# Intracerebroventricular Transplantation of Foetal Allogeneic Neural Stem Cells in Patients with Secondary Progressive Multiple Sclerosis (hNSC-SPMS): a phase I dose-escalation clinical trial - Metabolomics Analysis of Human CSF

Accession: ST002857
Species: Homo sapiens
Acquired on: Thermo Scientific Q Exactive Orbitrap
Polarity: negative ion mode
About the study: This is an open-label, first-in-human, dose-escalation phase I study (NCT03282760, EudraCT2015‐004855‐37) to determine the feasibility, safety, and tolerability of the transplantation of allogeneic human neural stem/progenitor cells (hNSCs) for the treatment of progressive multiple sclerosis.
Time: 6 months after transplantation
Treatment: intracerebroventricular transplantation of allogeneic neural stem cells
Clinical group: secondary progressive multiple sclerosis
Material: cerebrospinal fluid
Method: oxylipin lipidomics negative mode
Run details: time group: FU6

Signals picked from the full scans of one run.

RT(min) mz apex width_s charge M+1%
0.80 386.8775 9.7e4 4 - -
0.80 523.7109 9.4e4 3 - -
0.80 584.7325 9.3e4 4 - -
0.80 465.7524 8.8e4 3 - -
0.80 527.7048 8.7e4 4 - -
0.80 467.7494 8.6e4 4 - -
0.80 178.8327 7.9e4 3 - -
0.80 466.8176 7.9e4 4 - -
0.80 583.6669 6.9e4 4 - -
0.80 528.7705 6.5e4 4 - -
0.80 470.8118 6.3e4 4 - -
0.80 297.9185 6.2e4 6 - -
0.80 352.8977 6.0e4 4 - -
0.80 455.7807 5.9e4 4 - -
0.80 554.5733 5.8e4 4 - -
0.80 339.7130 4.2e4 4 - -
0.80 412.8533 4.1e4 3 - -
0.80 370.8583 4.0e4 3 - -
0.80 342.7084 3.8e4 3 - -
0.80 328.9189 2.0e5 4 - -
0.80 395.8249 6.2e4 5 - -
0.80 138.9695 5.2e4 5 - -
0.80 182.9492 4.7e4 3 - -
0.80 313.8891 3.6e4 3 - -
0.81 410.8561 1.2e5 4 - -
0.81 171.0055 1.1e5 6 - -
0.81 388.8744 8.5e4 5 - -
0.81 182.9063 8.4e4 6 - -
0.81 397.8219 6.1e4 5 - -
0.81 168.8489 4.6e4 3 - -
0.81 407.7939 4.4e4 3 - -
0.81 341.7100 4.4e4 3 - -
0.81 293.8765 4.2e4 4 - -
0.81 238.8526 3.4e4 3 - -
0.81 315.8587 1.1e5 5 - -
0.81 319.8783 6.2e4 4 - -
0.81 294.8242 5.9e4 5 - -
0.81 352.7830 4.9e4 4 - -
0.81 453.7838 4.8e4 5 - -
0.81 409.7911 4.6e4 2 - -
0.81 330.8011 4.5e4 4 - -
0.81 375.8140 4.1e4 5 - -
0.82 251.8634 6.4e4 3 - -
0.82 216.8550 4.9e4 1 - -
0.82 338.7147 4.9e4 4 - -
0.82 169.8335 4.8e4 3 - -
0.82 259.8161 4.6e4 6 - -
0.82 218.8523 4.4e4 2 - -
0.82 143.8640 4.4e4 3 - -
0.82 156.9244 3.5e4 14 - -
0.82 257.8367 3.2e4 2 - -
0.82 336.7176 2.8e4 2 - -
0.82 410.7424 2.6e4 2 - -
0.83 330.9159 1.3e5 4 - -
0.83 181.8381 1.1e5 5 - -
0.83 350.9008 1.0e5 4 - -
0.83 154.9176 9.4e4 7 - -
0.83 292.8274 6.7e4 4 - -
0.83 234.8686 6.3e4 8 - -
0.83 184.9033 5.0e4 5 - -
0.83 212.8861 4.9e4 4 - -
0.83 185.8936 4.5e4 3 - -
0.83 339.8634 4.5e4 4 - -
0.83 165.8429 4.4e4 4 - -
0.83 411.8170 3.5e4 2 - -
0.83 583.1382 3.3e4 4 - -
0.83 255.8574 2.7e4 3 - -
0.83 136.9164 2.6e4 3 - -
0.83 163.8457 1.5e5 4 - -
0.83 209.8332 1.2e5 4 - -
0.83 129.8660 1.2e5 5 - -
0.83 237.9149 1.0e5 10 - -
0.83 154.9273 9.5e4 16 - -
0.83 337.8666 8.3e4 5 - -
0.83 277.9125 7.7e4 10 - -
0.83 275.9574 7.2e4 10 - -
0.83 317.8557 7.0e4 6 - -
0.83 141.8669 6.5e4 6 - -
0.83 217.8653 5.2e4 4 - -
0.83 355.8551 5.1e4 4 - -
0.83 236.8655 3.7e4 4 - -
0.83 142.8747 3.3e4 4 - -
0.83 282.9081 3.0e4 3 - -
0.83 187.8905 2.6e4 2 - -
0.84 161.8488 1.3e5 4 - -
0.84 161.8747 6.5e4 5 - -
0.84 123.8766 5.8e4 6 - -
0.84 276.8325 4.2e4 4 - -
0.84 280.8268 2.2e4 2 - -
0.84 159.8776 8.7e4 5 - -
0.84 224.0313 4.4e4 4 - -
0.84 241.7930 3.9e4 4 - -
0.84 359.8487 3.9e4 8 - -
0.84 128.8768 3.4e4 2 - -
0.84 161.8931 2.0e4 2 - -
0.85 100.9979 4.7e4 3 - -
0.85 585.9813 3.4e4 2 - -
0.85 623.9550 3.3e4 2 - -
0.85 286.8615 3.0e4 2 - -
0.85 218.8736 2.5e4 2 - -
0.85 220.8708 2.4e4 2 - -
0.85 296.8904 2.3e4 2 - -
0.85 198.8888 2.3e4 3 - -
0.85 697.9739 2.2e4 2 - -
0.85 299.0439 1.9e4 2 - -
0.86 159.8591 5.8e4 5 - -
0.86 199.8729 4.7e4 2 - -
0.86 215.8680 4.4e4 2 - -
0.86 221.8340 3.6e4 4 - -
0.86 223.8310 3.1e4 2 - -
0.86 201.8699 3.1e4 2 - -
0.86 187.8729 2.9e4 2 - -
0.86 170.8699 2.9e4 2 - -
0.86 129.8780 2.9e4 2 - -
0.86 587.9785 2.6e4 2 - -
0.86 621.9580 2.3e4 2 - -
0.86 132.9663 9.6e4 7 - -
0.87 341.9293 3.2e4 6 - -
0.88 215.8862 2.9e5 4 - -
0.88 333.9633 2.6e5 2 - -
0.88 151.0252 2.0e5 2 - -
0.88 173.0086 1.7e5 3 - -
0.88 187.0217 1.5e5 3 - -
0.88 180.0660 1.5e5 2 - -
0.88 103.9189 1.5e5 39 - -
0.88 185.9934 1.4e5 2 - -
0.88 375.0261 1.4e5 2 - -
0.88 133.0495 1.3e5 2 - -
0.88 240.0493 1.3e5 2 - -
0.88 187.9772 1.2e5 1 - -
0.88 243.0622 1.2e5 2 - -
0.88 160.0607 1.2e5 2 - -
0.88 267.0737 1.1e5 2 - -
0.88 205.0349 9.9e4 2 - -
0.88 232.9756 9.7e4 2 - -
0.88 180.9167 9.4e4 3 - -
0.88 279.0393 9.2e4 2 - -
0.88 124.8900 9.0e4 13 - -
0.88 457.9408 7.6e4 5 - -
0.88 263.0089 7.2e4 2 - -
0.88 217.9516 6.5e4 2 - -
0.88 289.9735 6.2e4 2 - -
0.88 136.8621 5.7e4 4 - -
0.88 271.0576 5.5e4 3 - -
0.88 432.1262 5.3e4 2 - -
0.88 144.0656 5.3e4 61 - -
0.88 116.0341 4.8e4 9 - -
0.88 169.8986 3.7e4 2 - -
0.88 267.9444 3.5e4 3 - -
0.88 293.0451 2.6e4 4 - -
0.88 365.1356 3.0e5 2 1 19
0.88 122.8930 2.9e5 12 - -
0.88 111.0075 2.9e5 4 - -
0.88 325.0656 2.8e5 2 - -
0.88 178.9197 2.8e5 4 - -
0.88 199.9409 2.3e5 28 - -
0.88 242.0671 2.3e5 2 - -
0.88 218.1032 2.3e5 2 - -
0.88 132.8668 2.0e5 4 - -
0.88 260.0778 1.9e5 2 - -
0.88 130.0499 1.6e5 2 - -
0.88 130.0863 1.6e5 3 - -
0.88 413.9039 1.6e5 4 - -
0.88 203.0138 1.5e5 2 - -
0.88 202.0724 1.3e5 5 - -
0.88 123.9009 1.3e5 28 - -
0.88 134.8641 1.3e5 4 - -
0.88 551.1484 1.2e5 2 - -
0.88 230.0128 1.2e5 2 - -
0.88 282.0598 1.2e5 2 - -
0.88 139.0503 1.1e5 24 - -
0.88 276.0856 1.0e5 2 - -
0.88 245.9833 1.0e5 2 - -
0.88 171.9461 9.8e4 3 - -
0.88 409.0104 9.8e4 2 - -
0.88 258.9968 9.5e4 2 - -
0.88 208.9829 9.3e4 3 - -
0.88 269.9422 9.1e4 2 - -
0.88 243.9680 9.1e4 2 - -
0.88 313.0526 8.8e4 2 - -
0.88 257.0765 8.2e4 2 - -
0.88 235.9736 7.9e4 2 - -
0.88 213.0014 7.8e4 9 - -
0.88 325.0158 7.7e4 2 - -
0.88 222.0301 7.6e4 2 - -
0.88 326.9842 7.5e4 2 - -
0.88 371.0108 7.4e4 2 - -
0.88 173.0459 6.9e4 7 - -
0.88 440.0594 6.9e4 2 - -
0.88 261.0414 6.8e4 2 - -
0.88 252.9799 6.5e4 2 - -
0.88 142.0500 5.8e4 5 - -
0.88 292.9429 5.8e4 3 - -
0.88 155.0454 5.8e4 7 - -
0.88 383.0243 5.7e4 2 - -
0.88 169.0610 5.5e4 63 - -
0.88 423.0944 5.4e4 2 - -
0.88 467.9586 5.1e4 2 - -
0.88 335.9608 5.1e4 7 - -
0.88 271.9398 5.0e4 3 - -
0.88 318.9529 5.0e4 2 - -
0.88 435.9585 4.5e4 9 - -
0.88 217.0726 4.5e4 6 - -
0.88 311.9554 4.4e4 3 - -
0.88 114.9351 4.2e4 2 - -
0.88 227.9047 3.8e4 4 - -
0.88 129.0295 3.8e4 14 - -
0.88 155.9505 3.7e4 15 - -
0.88 247.0437 3.7e4 2 - -
0.88 257.9001 3.6e4 8 - -
0.88 230.0674 3.4e4 4 - -
0.88 163.0507 3.4e4 17 - -
0.88 143.9505 3.3e4 4 - -
0.88 142.0612 3.3e4 4 - -
0.88 167.0456 3.2e4 5 - -
0.88 405.0065 3.2e4 2 - -
0.88 347.9785 3.2e4 2 - -
0.88 237.0075 3.0e4 2 - -
0.88 286.9344 3.0e4 5 - -
0.88 153.0297 2.9e4 5 - -
0.88 194.0566 2.8e4 5 - -
0.89 160.9979 2.3e5 3 - -
0.89 181.9180 1.9e5 4 - -
0.89 229.0690 1.6e5 3 - -
0.89 208.9531 8.9e4 9 - -
0.89 217.8836 8.6e4 5 - -
0.89 316.9558 7.8e4 2 - -
0.89 180.9202 7.7e4 4 - -
0.89 177.0219 7.2e4 2 - -
0.89 162.9950 7.0e4 3 - -
0.89 253.8608 6.2e4 4 - -
0.89 204.9411 5.8e4 3 - -
0.89 369.9607 5.5e4 4 - -
0.89 322.8562 5.4e4 2 - -
0.89 423.9328 5.4e4 5 - -
0.89 471.8627 5.4e4 3 - -
0.89 120.8984 5.3e4 5 - -
0.89 479.9227 5.3e4 4 - -
0.89 149.0347 4.9e4 6 - -
0.89 415.9008 4.6e4 4 - -
0.89 120.0192 4.5e4 9 - -
0.89 206.9385 4.1e4 2 - -
0.89 217.8950 4.0e4 3 - -
0.89 264.8976 3.9e4 3 - -
0.89 320.8594 3.9e4 2 - -
0.89 188.0570 3.8e4 6 - -
0.89 192.9167 3.7e4 8 - -
0.89 337.0133 3.7e4 2 - -
0.89 148.9668 3.5e4 3 - -
0.89 167.0566 3.5e4 4 - -
0.89 510.8520 3.4e4 15 - -
0.89 262.9002 3.3e4 3 - -
0.89 192.9355 3.3e4 2 - -
0.89 473.8594 3.2e4 2 - -
0.89 250.9756 3.2e4 4 - -
0.89 166.9484 2.7e4 2 - -
0.90 198.9243 7.0e4 4 - -
0.90 123.0189 6.9e4 7 - -
0.90 112.0391 6.3e4 85 - -
0.90 183.9152 5.6e4 4 - -
0.90 282.9583 4.1e4 5 - -
0.90 210.9502 3.3e4 10 - -
0.90 272.9293 3.0e4 4 - -
0.90 340.9168 2.9e4 2 - -
0.90 244.0840 2.9e4 3 - -
0.90 121.0395 1.8e5 64 - -
0.90 160.0508 1.3e5 7 - -
0.90 146.0350 9.3e4 7 - -
0.90 142.0401 5.3e4 7 - -
0.90 110.0235 4.9e4 22 - -
0.90 134.0461 4.6e4 101 - -
0.90 177.0107 4.2e4 4 - -
0.90 112.0503 4.1e4 64 - -
0.90 182.9163 4.1e4 3 - -
0.90 231.0883 4.0e4 10 - -
0.90 135.0190 3.9e4 5 - -
0.90 186.0668 2.9e4 6 - -
0.90 144.9664 2.5e4 3 - -
0.91 166.0614 1.1e5 7 - -
0.91 175.0137 1.0e5 6 - -
0.91 154.0613 8.9e4 24 - -
0.91 227.0534 8.1e4 3 - -
0.91 172.0509 4.5e4 6 - -
0.91 200.9213 4.0e4 8 - -
0.91 125.8913 3.9e4 13 - -
0.91 350.9453 3.7e4 3 - -
0.91 360.9744 2.6e4 2 - -
0.91 224.9990 2.6e4 2 - -
0.92 134.0349 2.9e5 20 - -
0.92 127.0501 1.6e5 69 - -
0.92 134.8936 1.6e5 7 - -
0.92 137.0346 1.3e5 7 - -
0.92 119.0239 1.1e5 9 - -
0.92 172.9980 8.0e4 3 - -
0.92 116.0242 7.8e4 31 - -
0.92 113.0344 7.7e4 21 - -
0.92 108.0190 7.6e4 64 - -
0.92 201.0773 7.4e4 20 - -
0.92 127.8725 5.7e4 11 - -
0.92 216.0888 5.4e4 6 - -
0.92 104.9267 5.3e4 38 - -
0.92 156.0559 5.2e4 7 - -
0.92 214.0731 4.6e4 5 - -
0.92 292.9870 4.1e4 11 - -
0.92 137.0458 3.9e4 7 - -
0.92 213.0778 3.9e4 6 - -
0.92 196.0723 3.4e4 6 - -
0.92 183.0667 3.3e4 26 - -
0.92 183.0268 3.3e4 3 - -
0.92 169.0511 3.2e4 4 - -
0.92 646.1319 3.0e4 2 - -
0.92 218.0681 2.8e4 2 - -
0.92 200.0574 2.4e4 3 - -
0.92 132.0556 2.6e5 66 - -
0.92 163.0617 2.3e5 6 - -
0.92 125.0345 2.1e5 19 - -
0.92 145.0511 1.9e5 6 - -
0.92 133.0396 1.7e5 65 - -
0.92 175.0619 1.6e5 6 - -
0.92 107.0351 1.6e5 11 - -
0.92 131.0352 1.5e5 22 - -
0.92 157.0512 1.4e5 20 - -
0.92 110.0347 1.4e5 27 - -
0.92 118.0399 1.3e5 8 - -
0.92 107.0238 1.3e5 62 - -
0.92 133.0510 1.2e5 25 - -
0.92 189.0776 1.2e5 21 - -
0.92 187.0619 1.1e5 6 - -
0.92 140.0455 1.1e5 7 - -
0.92 152.0456 1.0e5 7 - -
0.92 149.0460 9.9e4 7 - -
0.92 111.0187 9.0e4 11 - -
0.92 178.0616 9.0e4 6 - -
0.92 177.0775 8.8e4 31 - -
0.92 128.8704 6.6e4 11 - -
0.92 186.0779 5.8e4 22 - -
0.92 207.0884 4.8e4 28 - -
0.92 130.8674 4.6e4 9 - -
0.92 158.0352 4.5e4 6 - -
0.92 228.0890 4.1e4 5 - -
0.92 199.0620 3.8e4 11 - -
0.92 232.0839 3.5e4 5 - -
0.92 204.0889 3.1e4 6 - -
0.92 220.0839 3.1e4 3 - -
0.92 168.0406 3.0e4 4 - -
0.92 124.8934 2.9e4 5 - -
0.92 177.0399 2.9e4 24 - -
0.93 162.0664 1.4e5 64 - -
0.93 164.0458 1.1e5 6 - -
0.93 141.0296 6.0e4 7 - -
0.93 191.0568 6.0e4 6 - -
0.93 150.0300 6.0e4 6 - -
0.93 138.0298 5.1e4 7 - -
0.93 190.0617 5.1e4 6 - -
0.93 174.0776 2.6e4 5 - -
0.93 296.8905 2.2e4 2 - -
0.94 135.0553 9.1e4 67 - -
0.94 193.0726 7.3e4 6 - -
0.94 176.0459 5.6e4 6 - -
0.94 129.8782 5.4e4 12 - -
0.94 128.8770 5.1e4 10 - -
0.94 172.0622 5.0e4 7 - -
0.94 203.0567 3.9e4 5 - -
0.94 228.9028 2.9e4 3 - -
0.94 210.0780 2.8e4 2 - -
0.94 189.8539 2.3e4 9 - -
0.94 124.0504 2.0e5 67 - -
0.94 171.0669 1.2e5 23 - -
0.94 102.9555 1.1e5 15 - -
0.94 181.0501 1.1e5 4 - -
0.94 107.0431 9.0e4 24 - -
0.94 174.0665 8.6e4 65 - -
0.94 205.0727 6.6e4 6 - -
0.94 126.0298 5.4e4 9 - -
0.94 154.8976 5.2e4 9 - -
0.94 219.0884 5.0e4 21 - -
0.94 104.9526 4.5e4 11 - -
0.94 142.9954 4.2e4 6 - -
0.94 114.0184 4.2e4 40 - -
0.94 190.0729 4.2e4 11 - -
0.94 306.9193 3.7e4 11 - -
0.94 162.0301 3.5e4 4 - -
0.94 170.8701 3.4e4 17 - -
0.94 173.8683 3.3e4 10 - -
0.94 200.0936 2.9e4 5 - -
0.94 196.0617 2.8e4 6 - -
0.94 172.8671 2.6e4 4 - -
0.94 115.0290 2.4e4 2 - -
0.94 186.8650 2.4e4 15 - -
0.95 162.0189 6.8e4 8 - -
0.95 126.8799 5.4e4 13 - -
0.95 238.9317 4.7e4 14 - -
0.95 131.8752 3.1e4 10 - -
0.95 129.8699 2.9e4 8 - -
0.95 242.1048 2.3e4 3 - -
0.95 383.9766 2.3e4 2 - -
0.95 212.0937 2.2e4 3 - -
0.96 119.0337 1.3e5 8 - -
0.96 185.0425 6.6e4 7 - -
0.96 135.0665 3.2e4 63 - -
